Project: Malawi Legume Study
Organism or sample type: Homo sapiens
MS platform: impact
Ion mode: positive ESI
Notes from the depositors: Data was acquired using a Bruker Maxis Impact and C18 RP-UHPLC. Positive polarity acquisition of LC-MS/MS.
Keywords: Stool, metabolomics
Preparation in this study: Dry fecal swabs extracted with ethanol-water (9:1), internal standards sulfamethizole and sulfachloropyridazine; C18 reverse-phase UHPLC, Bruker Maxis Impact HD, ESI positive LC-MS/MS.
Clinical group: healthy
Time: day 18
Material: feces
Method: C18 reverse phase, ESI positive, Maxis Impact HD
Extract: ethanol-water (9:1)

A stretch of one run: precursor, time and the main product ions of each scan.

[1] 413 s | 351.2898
- 351.2913/100
- 349.2765/4
- 336.1620/5
- 335.2777/4
- 333.3103/9
- 333.2725/4
- 312.3098/6
- 293.1345/7
- 285.1924/7
- 265.2614/5
- 222.8955/4
- 220.2208/7
- 216.7800/7
- 209.1951/8
- 183.2101/5
- 169.1959/4
- 153.1291/6
- 151.0930/10
- 141.0190/5
- 139.1098/6
- 133.0661/3
- 123.0842/5
- 120.0816/4
- 115.0731/5
- 113.1256/4
- 97.0994/6
- 86.1038/4
- 83.0715/6

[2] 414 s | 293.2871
- 293.2881/100
- 276.2715/5
- 275.2732/21
- 219.2053/6
- 195.2129/6
- 177.1495/7
- 163.1507/9
- 154.0550/7
- 151.1473/6
- 145.0754/8
- 135.1169/7
- 125.0877/6
- 95.0843/5
- 90.9353/9
- 81.0678/6

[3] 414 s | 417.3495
- 417.3489/100
- 415.2473/5
- 415.1854/5
- 406.7388/6
- 396.7635/4
- 395.8214/5
- 392.1709/4
- 362.2086/4
- 353.1620/4
- 352.9171/4
- 285.0573/5
- 282.0738/4
- 234.0369/4
- 182.0806/5
- 134.9681/6
- 91.0528/5

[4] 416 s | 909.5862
- 909.5948/100
- 906.6456/13
- 905.6411/16
- 868.4243/7
- 863.5884/16
- 705.1210/9
- 689.9780/8
- 641.2695/8
- 638.3401/9
- 631.1426/7
- 611.1798/11
- 566.1313/7
- 516.3019/7
- 509.7407/25
- 495.3087/8
- 489.2834/9
- 486.1322/10
- 483.1585/8
- 471.1998/7
- 449.8429/7
- 421.2066/7
- 315.2097/9
- 255.0634/7
- 234.9405/8
- 222.9673/7
- 215.0991/7
- 195.0678/8
- 87.0501/13

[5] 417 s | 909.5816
- 909.5777/100
- 907.6403/4
- 905.6198/11
- 863.5901/15
- 709.3975/4
- 664.9486/4
- 656.1615/5
- 634.1957/4
- 609.9153/4
- 604.0198/4
- 541.5503/4
- 460.2565/4
- 423.2898/3
- 337.1009/7
- 335.9858/4
- 325.1718/5
- 318.0772/4
- 293.9104/5
- 273.9885/6
- 265.2717/4
- 238.1238/5
- 212.0430/5
- 178.1754/4
- 170.0366/4
- 168.0399/4
- 152.9753/5
- 107.0479/3
- 87.0426/9

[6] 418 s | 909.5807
- 909.5812/100
- 906.6403/7
- 905.6443/10
- 905.6096/8
- 875.3245/5
- 864.5895/9
- 863.5570/13
- 861.0829/5
- 860.1644/5
- 845.1769/5
- 844.9349/4
- 747.4756/8
- 742.4516/5
- 686.1913/5
- 505.1647/4
- 491.8415/5
- 437.2799/5
- 435.2975/4
- 430.9421/5
- 350.7428/5
- 327.1383/6
- 284.1616/5
- 283.1674/4
- 203.1297/6
- 197.1145/4
- 149.1334/6
- 88.0396/7
- 87.0436/6

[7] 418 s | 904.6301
- 904.6244/52
- 902.5843/10
- 901.5596/18
- 865.0045/11
- 863.5659/26
- 817.5679/10
- 805.5397/17
- 784.9997/12
- 776.9222/15
- 773.3524/11
- 757.5634/10
- 575.2034/19
- 571.0590/13
- 518.2660/11
- 474.2286/11
- 448.2932/11
- 375.2696/11
- 373.2008/10
- 345.2383/11
- 314.7736/11
- 278.2013/12
- 273.0996/11
- 210.1505/9
- 203.1322/13
- 203.1091/9
- 200.9564/9
- 180.1068/9
- 87.0432/100

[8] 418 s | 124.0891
- 124.0878/100
- 82.0750/2

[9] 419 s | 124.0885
- 124.0870/100
- 115.9633/2
- 107.0607/2
- 84.9595/2
- 81.0727/3

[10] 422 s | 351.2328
- 351.2330/100
- 349.2653/10
- 349.2199/4
- 349.1456/5
- 349.0051/6
- 335.3022/6
- 331.3093/7
- 329.2114/4
- 306.9065/4
- 295.1821/4
- 290.1045/3
- 264.2618/5
- 250.1515/4
- 238.1087/3
- 201.0859/5
- 187.1486/3
- 174.9955/3

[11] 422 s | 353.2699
- 353.2724/94
- 351.2335/100
- 351.1033/6
- 345.2948/5
- 338.3519/7
- 338.3387/5
- 332.3125/4
- 331.3053/7
- 328.1292/3
- 314.1801/3
- 313.2960/5
- 293.1328/3
- 289.1727/6
- 277.2857/4
- 273.2289/4
- 264.2701/3
- 251.1900/5
- 230.1473/4
- 196.1070/5
- 195.1213/4
- 184.0746/10
- 183.0680/6
- 167.1800/4
- 151.0130/4
- 149.0582/4
- 134.1038/3
- 123.0425/5
- 100.0741/3

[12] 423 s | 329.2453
- 327.2926/54
- 313.2762/100
- 311.2379/78
- 282.2816/40
- 239.2394/74
- 235.1675/40
- 207.1379/45
- 201.1673/61
- 185.1370/57
- 183.1208/47
- 175.1469/55
- 173.1333/56
- 161.0995/60
- 154.0977/43
- 149.1302/45
- 149.0647/46
- 145.1060/42
- 135.1158/42
- 133.1006/53
- 125.1305/44
- 124.0853/52
- 121.0995/72
- 119.0853/64
- 109.1058/63
- 95.0857/51
- 91.0557/38
- 81.0686/46
- 79.0557/63

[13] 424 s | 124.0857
- 124.0884/100
- 83.0605/3
- 81.0699/1

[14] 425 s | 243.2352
- 243.2341/100
- 223.2157/8
- 205.1855/6
- 205.1178/10
- 198.1056/7
- 181.1629/6
- 181.1449/7
- 171.1069/8
- 168.1509/10
- 167.1959/10
- 160.0567/5
- 159.0056/6
- 153.1290/12
- 139.1076/6
- 129.0918/6
- 126.0980/6
- 125.0964/5
- 111.1193/7
- 111.0778/5
- 101.0561/6
- 99.0819/6
- 97.0627/7
- 95.0827/7
- 89.0624/7
- 87.0316/9
- 85.0953/22
- 83.0451/6
- 75.0424/7

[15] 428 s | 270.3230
- 255.0797/52
- 253.1786/40
- 230.1439/100
- 228.2371/50
- 175.0633/57
- 174.2199/67
- 158.1555/43
- 145.1071/55
- 136.9736/67
- 124.0876/62
- 120.9810/50
- 116.0678/48
- 113.1302/43
- 99.1178/64
- 85.1048/98
- 79.0549/76

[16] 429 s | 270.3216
- 270.3184/100
- 234.0472/2
- 230.1383/5
- 229.2337/2
- 228.2304/9
- 209.1205/3
- 161.1305/4
- 159.0076/2
- 143.0943/3
- 135.0063/5
- 132.0155/4
- 120.0563/6
- 119.0849/3
- 109.1029/4
- 85.1004/7

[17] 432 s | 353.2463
- 353.2502/100
- 351.2749/5
- 351.2458/5
- 351.2018/6
- 338.3450/6
- 335.2908/7
- 335.2408/8
- 332.3110/5
- 311.7102/6
- 306.1546/7
- 299.2952/9
- 293.1367/5
- 266.9043/6
- 230.1349/7
- 229.2028/9
- 223.0978/7
- 221.1182/13
- 201.1779/5
- 171.1238/10
- 137.0848/7
- 132.0340/5
- 131.0906/6
- 130.0699/11

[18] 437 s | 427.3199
- 425.3115/100
- 425.2216/66
- 425.1643/39
- 399.2573/32
- 387.2046/32
- 348.1681/42
- 327.2747/31
- 322.1953/34
- 312.3092/32
- 288.9262/32
- 283.2802/34
- 251.2392/42
- 213.1676/56
- 198.9377/45
- 179.0921/32
- 166.0916/41
- 161.1315/46
- 152.0093/32
- 147.0473/31
- 140.0674/31
- 136.9281/30
- 131.0903/48
- 121.0309/45
- 120.0810/32
- 107.0858/34
- 95.0817/34
- 89.0530/31
- 80.9443/31

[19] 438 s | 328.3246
- 328.3231/100
- 326.3858/6
- 326.2308/5
- 326.1849/4
- 312.3114/3
- 311.2954/6
- 310.3077/6
- 308.1152/3
- 268.2747/4
- 267.2747/6
- 259.1230/5
- 259.0909/3
- 251.0186/8
- 208.1183/3
- 191.1013/4
- 191.0480/4
- 190.9735/5
- 184.2071/4
- 183.0619/3
- 166.8580/3
- 162.1107/4
- 150.1044/4
- 144.9313/7
- 137.0558/9
- 135.1121/4
- 95.0496/4
- 94.0351/5
- 82.9479/6

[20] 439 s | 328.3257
- 328.3236/100
- 326.3775/7
- 326.1568/5
- 321.2173/11
- 310.3148/13
- 309.3236/5
- 306.9795/7
- 271.2460/14
- 269.2821/5
- 237.2497/6
- 226.2228/6
- 224.1823/10
- 221.9759/7
- 217.0862/7
- 215.1266/10
- 209.0491/8
- 207.1193/7
- 171.1387/7
- 166.0835/7
- 165.0816/7
- 124.0864/14
- 96.0172/7
- 85.1051/8
- 83.0857/16

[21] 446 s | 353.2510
- 353.2503/100
- 351.1974/12
- 335.2868/13
- 332.3244/8
- 331.3192/9
- 301.3014/8
- 189.1364/9
- 186.2270/10
- 168.0355/6
- 163.1208/8
- 149.0855/8
- 144.1016/6
- 131.0884/7
- 121.0330/6

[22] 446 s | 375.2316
- 375.2340/100
- 373.2160/8
- 372.3957/8
- 356.2921/6
- 331.3057/8
- 329.9843/6
- 296.2559/9
- 285.1838/5
- 283.2657/6
- 261.1948/6
- 211.0986/9
- 189.0048/6
- 183.0968/7
- 135.0781/6
- 134.9992/5
- 133.0913/11
- 117.0675/8

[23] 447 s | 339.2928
- 339.2927/7
- 337.2675/4
- 337.1104/100
- 336.7890/6
- 336.2030/2
- 321.3293/2
- 296.1579/5
- 283.2654/3
- 269.8304/3
- 250.1317/3
- 215.1407/2
- 209.0755/3
- 183.9946/3
- 181.0448/3
- 174.9957/2
- 140.0681/2
- 135.0810/3
- 123.0821/2
- 123.0380/3
- 111.0837/3
- 109.1025/4

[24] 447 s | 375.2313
- 375.2336/100
- 373.3136/7
- 373.2326/11
- 373.1667/11
- 359.2687/5
- 357.2014/6
- 334.1441/7
- 291.1925/6
- 284.2678/8
- 271.0738/11
- 267.0369/5
- 264.1181/11
- 255.1253/8
- 231.1698/5
- 229.1501/5
- 227.1229/9
- 219.0330/7
- 212.8970/9
- 179.0901/7
- 173.0679/11
- 172.0857/5
- 168.0416/11
- 166.9741/6
- 166.0854/9

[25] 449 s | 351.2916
- 351.2922/100
- 349.3223/1
- 349.2484/1
- 349.1887/2
- 331.3181/1
- 310.2682/1
- 310.1345/1
- 309.2802/1
- 309.0739/1
- 304.3307/1
- 245.1162/1
- 205.0850/1
- 168.9871/1
- 152.1038/1
- 133.0860/1
- 123.0824/1
- 89.0592/1
- 85.1021/1

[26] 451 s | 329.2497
- 329.2521/100
- 313.2500/6
- 312.3080/9
- 311.3239/8
- 286.1557/7
- 284.1598/6
- 272.1045/10
- 270.2781/24
- 265.2651/8
- 265.2358/14
- 253.1494/5
- 247.2361/6
- 221.1629/7
- 207.1259/11
- 183.0695/6
- 177.0965/7
- 157.1250/7
- 155.0711/9
- 121.0586/7
- 112.1190/7

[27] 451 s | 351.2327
- 351.2316/100
- 349.2848/3
- 349.2082/5
- 349.1603/8
- 333.2939/3
- 331.3033/5
- 331.2689/6
- 311.0573/4
- 290.2624/11
- 289.2506/5
- 281.1682/4
- 276.1285/4
- 272.2383/5
- 267.2317/4
- 251.1226/4
- 230.1430/5
- 223.0953/5
- 179.1018/3

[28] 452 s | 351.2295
- 351.2332/100
- 349.2757/8
- 349.2370/4
- 349.1294/5
- 333.3037/6
- 331.3101/12
- 319.3097/5
- 310.1884/5
- 301.1554/5
- 293.1329/4
- 292.2585/7
- 291.1200/4
- 289.0993/4
- 230.1387/4
- 227.1280/4
- 221.1095/12
- 210.1540/5
- 166.1664/5
- 157.1031/7
- 152.1212/4
- 151.0980/6
- 135.0774/5
- 121.1014/6
- 111.0557/6
- 96.9345/4
- 95.0845/6
- 95.0334/8

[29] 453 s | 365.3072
- 365.3103/100
- 363.2906/26
- 363.1641/12
- 345.1712/8
- 339.2072/9
- 336.9044/5
- 321.9200/7
- 303.1498/7
- 247.0918/6
- 241.2831/8
- 237.1123/5
- 231.0609/7
- 216.8979/7
- 213.0220/5
- 212.1052/6
- 191.0732/8
- 181.0113/5
- 176.0852/8
- 174.9948/5
- 140.9824/5
- 132.0045/7
- 128.9891/8
- 82.9482/8

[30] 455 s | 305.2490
- 305.2533/100
- 289.2550/6
- 276.1826/6
- 271.2365/5
- 249.0892/4
- 244.1423/4
- 237.1932/5
- 233.9953/4
- 203.1799/5
- 201.0434/5
- 189.0739/4
- 165.1655/7
- 137.1297/5
- 135.0824/4
- 131.0885/10
- 121.1017/5
- 115.0699/3
- 99.1159/4
- 84.0864/5

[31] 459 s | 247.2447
- 207.1294/8
- 190.1205/9
- 189.1066/5
- 177.1644/6
- 165.1194/10
- 150.1381/8
- 148.0881/4
- 135.1238/9
- 131.0587/9
- 125.0835/7
- 124.0882/100
- 123.1196/6
- 121.1015/13
- 109.1016/4
- 97.0866/9
- 93.0689/5
- 83.0832/5

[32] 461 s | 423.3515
- 423.3477/100
- 421.3278/8
- 421.2292/4
- 421.1986/3
- 421.1699/3
- 387.1862/3
- 355.2063/4
- 338.2063/3
- 322.7081/5
- 295.2403/3
- 273.2305/4
- 255.1008/3
- 252.8755/3
- 247.2067/4
- 237.0539/3
- 229.2023/5
- 219.1133/4
- 199.0038/3
- 193.0898/4
- 183.0024/3
- 181.0891/3
- 169.0889/3
- 164.9307/3
- 159.1093/3
- 155.0078/4
- 132.1024/5
- 121.0693/5
- 85.0295/4

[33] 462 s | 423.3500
- 423.3506/100
- 421.3298/6
- 421.2957/4
- 421.2172/6
- 421.1635/6
- 408.3002/5
- 361.2235/7
- 354.2482/9
- 353.2519/4
- 353.2311/4
- 339.2267/5
- 333.2830/5
- 295.0997/8
- 255.2068/6
- 239.0967/5
- 237.1103/5
- 237.0522/6
- 236.0849/5
- 227.1788/5
- 215.1867/6
- 201.1666/4
- 165.0552/5
- 155.0103/4
- 152.9997/4
- 140.9862/4
- 132.1015/6
- 125.0227/7
- 83.0884/6

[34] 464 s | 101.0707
- 101.0713/100
- 100.1130/15

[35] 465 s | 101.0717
- 101.0712/100
- 98.9880/6

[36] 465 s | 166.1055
- 149.0696/5
- 148.0899/5
- 148.0702/4
- 124.0871/100
- 84.0460/6
- 81.0413/4
- 80.9473/5

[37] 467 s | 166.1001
- 166.0999/100
- 151.0119/2
- 126.0933/4
- 125.0810/7
- 124.0886/79
- 120.9338/5
- 107.0589/3
- 85.0400/4
- 83.0582/4

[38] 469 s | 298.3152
- 298.3153/100
- 279.7675/9
- 269.1448/6
- 269.1029/4
- 259.1631/6
- 256.7849/4
- 256.2670/30
- 244.2090/4
- 240.1147/5
- 239.2464/5
- 184.8968/4
- 183.1428/4
- 149.0844/6

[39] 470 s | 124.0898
- 124.0882/100
- 121.9602/1
- 115.9663/1
- 106.0623/1
- 83.0590/2

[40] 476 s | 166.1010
- 166.1006/100
- 149.0714/4
- 148.0902/10
- 125.0830/13
- 124.0879/98
- 124.0667/3
- 123.0876/3
- 107.0577/3
- 84.0423/3
- 81.0411/3

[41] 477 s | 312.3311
- 312.3311/100
- 310.3154/7
- 275.2598/3
- 272.1702/3
- 271.2864/6
- 271.1696/2
- 270.2885/4
- 259.7908/5
- 256.1223/4
- 255.1488/3
- 254.1384/3
- 253.1453/3
- 151.0355/4
- 149.0601/11
- 147.0893/3
- 123.0429/3
- 97.1023/5
- 89.0826/4
- 86.9974/3
- 86.1039/3

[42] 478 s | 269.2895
- 230.1454/100
- 227.1112/37
- 111.1149/79
- 109.0999/33

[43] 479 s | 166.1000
- 166.1000/75
- 164.1276/4
- 151.0135/5
- 148.0857/8
- 125.0895/8
- 124.0885/100
- 122.0831/5
- 97.0786/4
- 96.0652/3
- 85.0270/3
- 84.0439/9
- 81.0455/4

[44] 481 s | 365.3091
- 365.3136/100
- 363.2613/12
- 363.2155/11
- 363.1712/16
- 363.1190/15
- 347.3307/12
- 346.0438/12
- 307.1749/18
- 305.1510/15
- 302.0454/11
- 253.9173/18
- 233.9379/14
- 228.9455/14
- 226.9482/35
- 216.8256/15
- 212.1097/19
- 202.9039/14
- 200.0842/16
- 199.1453/10
- 197.0826/24
- 182.0913/12
- 176.9839/18
- 168.0333/11
- 163.0040/33
- 136.0894/21
- 91.9512/13
- 90.9790/40
- 89.0600/18

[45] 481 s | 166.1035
- 149.1686/2
- 149.0833/7
- 149.0230/2
- 148.0922/3
- 125.0810/4
- 124.0890/100
- 124.0451/3
- 123.0941/4
- 82.0653/3
- 81.0425/4

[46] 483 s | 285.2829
- 285.2826/100
- 236.0266/9
- 228.8968/6
- 228.1970/7
- 224.2148/8
- 219.1982/10
- 186.1586/6
- 170.0320/6
- 168.0365/7
- 167.1436/11
- 158.9639/7
- 153.1290/8
- 147.0554/7
- 139.1163/11
- 129.0896/6
- 125.0863/6
- 117.0903/9
- 103.0777/14
- 101.0592/7
- 100.1196/7
- 99.1042/8
- 98.1036/7
- 97.1016/9
- 97.0658/7
- 89.0624/8
- 85.1044/10
- 83.0848/8
- 81.0729/10

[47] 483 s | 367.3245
- 367.3234/100
- 365.2419/6
- 365.1456/37
- 350.8727/6
- 311.1814/5
- 311.1336/8
- 305.1424/4
- 301.0994/8
- 285.2578/4
- 273.1639/5
- 247.2849/7
- 232.1815/6
- 226.0412/6
- 220.9673/7
- 211.1523/5
- 209.0809/4
- 205.0800/5
- 193.1997/6
- 193.0926/9
- 184.9239/7
- 183.0601/12
- 180.1143/7
- 173.1345/8
- 170.9648/5
- 165.0936/5
- 141.0523/5
- 135.0958/5
- 123.0408/7

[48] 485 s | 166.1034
- 166.0996/100
- 164.0866/3
- 151.0162/2
- 149.0850/4
- 125.0839/8
- 124.1597/2
- 124.0884/48
- 84.0461/4

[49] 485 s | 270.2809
- 270.2834/100
- 253.1527/3
- 252.2794/2
- 251.2062/3
- 231.1118/2
- 231.0795/3
- 230.1432/5
- 229.1712/3
- 229.1099/2
- 228.1278/2
- 190.8835/2
- 189.1145/2
- 148.0903/2
- 146.0740/2
- 125.1205/2
- 124.0873/4
- 123.1206/3
- 92.0515/4
- 84.0778/2
- 80.9456/2
- 80.0498/4

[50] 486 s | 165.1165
- 165.1148/43
- 149.0839/8
- 148.0889/31
- 142.1797/12
- 125.0665/12
- 124.0891/100
- 121.0804/7
- 107.0605/18
- 96.0600/8
- 85.0411/7
- 83.0594/7

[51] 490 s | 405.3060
- 403.3870/3
- 403.2576/3
- 403.2168/4
- 385.3342/3
- 371.1439/3
- 349.9503/3
- 343.9208/4
- 337.1038/4
- 325.1497/3
- 322.1137/4
- 270.0043/4
- 247.2192/6
- 227.0373/5
- 221.1178/4
- 200.9568/6
- 197.0692/3
- 191.0309/4
- 182.0572/24
- 182.0058/5
- 181.0523/95
- 164.0464/4
- 163.0416/100
- 155.0145/7
- 137.0932/3
- 137.0334/4
- 136.0504/4
- 127.1491/5
- 100.1133/4
